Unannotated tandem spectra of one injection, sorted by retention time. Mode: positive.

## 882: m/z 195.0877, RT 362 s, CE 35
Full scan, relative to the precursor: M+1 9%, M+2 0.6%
139.084;730,152.074;50,154.906;999,168.035;42,178.043;244,179.148;87

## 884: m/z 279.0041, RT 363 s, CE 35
149.073;151,167.039;74,204.914;454,205.970;42,221.257;42,235.114;57,237.098;203,237.868;999,238.927;99,251.974;35,254.926;41,260.032;59,260.850;196,261.999;37,263.942;45

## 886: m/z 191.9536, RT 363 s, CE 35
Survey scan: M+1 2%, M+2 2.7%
176.953;999

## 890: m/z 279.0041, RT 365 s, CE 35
149.037;184,167.111;70,204.915;540,205.963;36,221.176;42,235.095;55,237.206;248,237.968;999,238.885;90,251.902;37,254.798;38,255.730;88,260.178;54,260.952;252,261.943;31,264.062;32,265.026;39

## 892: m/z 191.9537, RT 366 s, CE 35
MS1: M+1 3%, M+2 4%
176.930;999

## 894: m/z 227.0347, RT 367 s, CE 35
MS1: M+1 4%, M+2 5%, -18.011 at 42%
154.996;98,169.216;94,181.041;36,185.228;42,186.067;77,191.238;84,208.996;999,209.983;85,211.049;149,211.979;31

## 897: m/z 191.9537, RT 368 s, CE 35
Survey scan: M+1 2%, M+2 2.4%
176.959;999

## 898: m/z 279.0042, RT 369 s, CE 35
149.097;210,166.902;94,193.016;84,201.194;67,204.884;816,207.021;55,209.008;39,221.185;72,222.991;44,232.989;33,235.054;100,237.955;999,260.934;271,263.145;58,264.067;39

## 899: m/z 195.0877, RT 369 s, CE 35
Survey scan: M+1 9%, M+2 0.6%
138.185;397,139.080;977,152.003;33,155.063;999,173.003;48,177.985;247,179.091;62

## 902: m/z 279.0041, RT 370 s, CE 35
149.125;175,167.102;59,204.991;461,221.161;36,233.111;31,235.125;46,236.806;155,237.882;999,238.977;96,260.180;42,260.962;200,261.932;31,263.043;33

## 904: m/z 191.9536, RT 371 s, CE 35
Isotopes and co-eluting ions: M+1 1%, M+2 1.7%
176.963;999

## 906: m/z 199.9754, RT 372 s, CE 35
159.035;999,176.782;42

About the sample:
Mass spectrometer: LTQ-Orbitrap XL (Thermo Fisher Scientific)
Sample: blank or medium control
Title: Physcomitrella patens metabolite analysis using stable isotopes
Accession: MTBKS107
